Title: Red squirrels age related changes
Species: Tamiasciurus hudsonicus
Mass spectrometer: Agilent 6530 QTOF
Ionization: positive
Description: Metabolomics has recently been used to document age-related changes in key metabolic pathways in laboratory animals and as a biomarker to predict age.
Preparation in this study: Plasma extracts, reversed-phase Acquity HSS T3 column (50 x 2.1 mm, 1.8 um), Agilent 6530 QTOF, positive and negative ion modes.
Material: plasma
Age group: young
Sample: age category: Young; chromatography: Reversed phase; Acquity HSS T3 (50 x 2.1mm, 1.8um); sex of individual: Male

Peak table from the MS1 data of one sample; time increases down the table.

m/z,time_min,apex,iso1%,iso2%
385.279,24.65,3.3e3,71,-
412.772,24.66,4.6e3,29,-
478.331,24.66,3.7e3,30,-
798.053,24.66,3.6e3,-,-
405.770,24.66,3.4e3,57,-
423.769,24.67,6.6e3,53,-
754.585,24.67,7.8e3,37,-
788.575,24.68,9.0e3,-,-
591.263,24.68,4.8e3,41,18
789.563,24.68,3.5e3,-,-
856.581,24.70,2.0e4,53,-
792.586,24.72,2.0e4,54,-
724.523,24.72,5.3e3,50,-
724.528,24.73,5.6e3,47,-
436.777,24.73,3.4e3,49,-
756.559,24.74,1.3e4,47,-
417.769,24.74,5.7e3,53,-
726.542,24.74,5.7e3,52,17
742.570,24.75,1.1e4,47,-
822.593,24.75,8.7e3,51,-
816.577,24.75,6.2e3,56,-
141.959,24.75,3.8e3,-,-
814.586,24.75,3.6e3,-,-
125.986,24.76,2.0e4,-,-
424.777,24.76,1.1e4,49,-
143.959,24.76,1.1e4,-,-
84.960,24.76,8.4e3,-,-
168.982,24.76,7.9e3,19,-
145.954,24.76,4.3e3,-,-
186.981,24.76,3.8e3,-,-
820.060,24.76,3.6e3,51,-
140.995,24.76,3.4e3,-,-
405.769,24.77,8.8e3,50,-
337.166,24.77,4.0e3,16,-
99.969,24.77,3.7e3,-,-
817.063,24.77,3.8e3,-,-
798.051,24.78,4.6e3,33,-
813.042,24.83,4.6e3,63,-
803.556,24.84,1.0e4,106,-
420.756,24.84,7.2e3,61,-
421.756,24.84,4.0e3,49,-
756.583,24.84,3.3e3,-,-
742.543,24.85,1.1e4,41,-
412.271,24.85,9.2e3,-,-
790.570,24.85,7.6e3,-,-
506.361,24.85,3.3e3,-,-
757.620,24.86,1.5e4,-,-
758.601,24.86,1.1e4,-,-
791.564,24.86,1.0e4,65,-
726.543,24.87,3.3e3,52,22
818.605,24.87,1.7e4,57,-
750.543,24.87,8.6e3,49,-
801.048,24.88,3.5e3,106,-
766.574,24.90,8.3e3,53,-
788.549,24.91,7.1e3,68,-
776.561,24.91,4.6e3,63,-
771.572,24.91,4.3e3,94,-
781.056,24.91,4.2e3,42,-
779.558,24.92,1.5e4,90,-
478.330,24.92,1.5e4,25,6
407.757,24.92,3.9e3,49,-
339.184,24.92,6.4e3,24,47
591.263,24.92,4.6e3,43,-
421.265,24.92,4.2e3,75,-
780.581,24.93,2.1e4,45,-
758.576,24.93,9.1e3,-,-
756.583,24.93,5.8e3,-,-
802.571,24.93,5.6e3,65,-
757.600,24.93,4.9e3,-,-
805.060,24.93,4.7e3,104,-
808.067,24.93,3.3e3,-,-
824.602,24.94,3.5e3,-,-
143.959,24.95,2.1e4,-,-
184.986,24.95,1.8e4,-,-
168.983,24.95,1.5e4,17,-
186.981,24.95,6.9e3,14,20
140.995,24.95,6.4e3,-,-
817.063,24.95,5.4e3,61,31
819.587,24.95,5.3e3,-,-
127.957,24.95,4.8e3,-,-
820.068,24.95,3.4e3,-,-
826.565,24.95,3.3e3,-,-
145.955,24.96,8.8e3,-,-
84.960,24.97,1.6e4,-,-
173.962,24.97,3.6e3,-,-
738.542,24.97,3.4e3,45,-
416.781,24.97,1.2e4,59,-
426.271,24.97,4.2e3,-,-
842.569,24.97,3.9e3,87,-
445.764,24.97,3.4e3,65,-
748.584,24.98,7.7e3,46,-
506.361,24.98,7.7e3,29,-
834.073,24.98,6.4e3,-,-
749.585,24.98,4.0e3,-,-
426.767,24.98,3.9e3,54,-
436.778,24.99,2.2e4,55,-
853.568,24.99,4.7e3,96,-
99.970,25.00,7.4e3,-,-
774.566,25.00,6.3e3,59,-
752.559,25.01,2.2e4,48,17
141.960,25.01,6.7e3,-,-
814.570,25.01,5.9e3,53,-
619.293,25.01,4.2e3,43,17
412.777,25.02,1.4e4,46,-
822.596,25.02,1.2e4,53,-
745.617,25.02,1.0e4,50,13
820.586,25.02,9.5e3,69,-
860.612,25.02,7.8e3,45,-
404.781,25.02,4.7e3,49,-
844.574,25.02,4.2e3,56,-
504.346,25.02,3.9e3,-,-
841.572,25.02,3.5e3,84,-
818.071,25.02,5.8e3,47,-
424.776,25.03,1.8e4,59,-
829.571,25.03,8.0e3,104,-
839.059,25.03,3.8e3,64,-
768.560,25.11,3.7e3,47,-
788.983,25.18,5.1e3,-,-
744.557,25.19,1.6e4,44,11
815.060,25.20,5.8e3,55,-
798.601,25.21,2.1e4,47,-
726.545,25.21,9.6e3,47,22
827.065,25.21,3.5e3,-,-
805.573,25.22,1.5e4,91,-
421.764,25.22,5.6e3,53,-
807.073,25.22,3.7e3,-,-
782.598,25.22,1.1e4,53,-
820.594,25.22,8.3e3,-,-
817.576,25.22,6.0e3,88,-
434.275,25.22,4.2e3,-,-
506.361,25.23,1.2e4,33,10
806.575,25.23,9.9e3,-,-
424.778,25.23,7.5e3,50,-
862.625,25.23,4.8e3,54,27
840.624,25.23,4.8e3,-,-
821.078,25.23,3.8e3,-,-
804.581,25.23,3.7e3,-,-
720.590,25.24,5.8e3,39,14
437.785,25.24,4.9e3,63,-
420.765,25.24,4.4e3,47,-
745.581,25.24,3.6e3,-,-
826.590,25.24,3.4e3,-,-
830.579,25.25,4.6e3,86,-
802.614,25.25,3.3e3,-,-
870.568,25.27,4.1e3,57,-
795.602,25.27,3.9e3,-,-
802.601,25.28,3.9e3,-,-
434.770,25.28,3.7e3,-,-
834.083,25.28,3.5e3,-,-
758.595,25.28,1.4e4,50,34
337.168,25.28,6.6e3,25,-
819.078,25.28,5.9e3,50,-
827.569,25.28,4.2e3,78,-
780.576,25.29,5.7e3,-,-
406.777,25.29,5.3e3,48,-
822.084,25.30,5.6e3,-,-
835.084,25.30,4.2e3,45,-
835.078,25.31,4.0e3,47,-
413.771,25.33,6.5e3,-,-
811.074,25.33,3.4e3,-,-
840.588,25.33,1.2e4,51,-
842.599,25.33,9.1e3,-,-
605.310,25.33,3.6e3,41,-
404.780,25.34,9.4e3,65,-
414.271,25.35,3.2e3,-,-
784.588,25.36,8.6e3,-,-
182.970,25.36,4.7e3,-,-
799.571,25.36,4.4e3,-,-
431.785,25.37,8.6e3,53,-
383.756,25.37,8.1e3,42,-
798.579,25.37,8.0e3,-,-
827.607,25.37,4.1e3,-,-
776.561,25.38,1.7e4,54,28
143.030,25.38,3.5e3,-,-
663.496,25.38,4.3e3,45,-
870.590,25.38,3.8e3,-,-
768.587,25.39,2.0e4,46,-
781.616,25.42,8.2e3,-,-
507.362,25.43,3.7e3,-,-
828.592,25.43,3.7e3,79,-
419.785,25.43,7.5e3,55,-
437.785,25.45,1.2e4,50,-
826.086,25.45,4.6e3,-,-
847.091,25.45,4.5e3,-,-
816.593,25.46,1.7e4,48,-
844.087,25.46,6.0e3,78,-
433.771,25.47,3.2e3,-,-
434.772,25.48,5.3e3,56,-
831.585,25.49,9.6e3,101,-
363.182,25.49,5.2e3,22,39
447.281,25.49,3.3e3,33,-
774.545,25.51,1.1e4,54,-
639.496,25.51,4.7e3,50,-
841.081,25.52,4.7e3,52,-
431.784,25.53,7.6e3,53,-
663.455,25.53,3.9e3,62,-
842.600,25.54,1.1e4,61,-
685.435,25.54,6.3e3,44,15
400.777,25.55,4.7e3,45,-
792.585,25.56,6.1e3,-,-
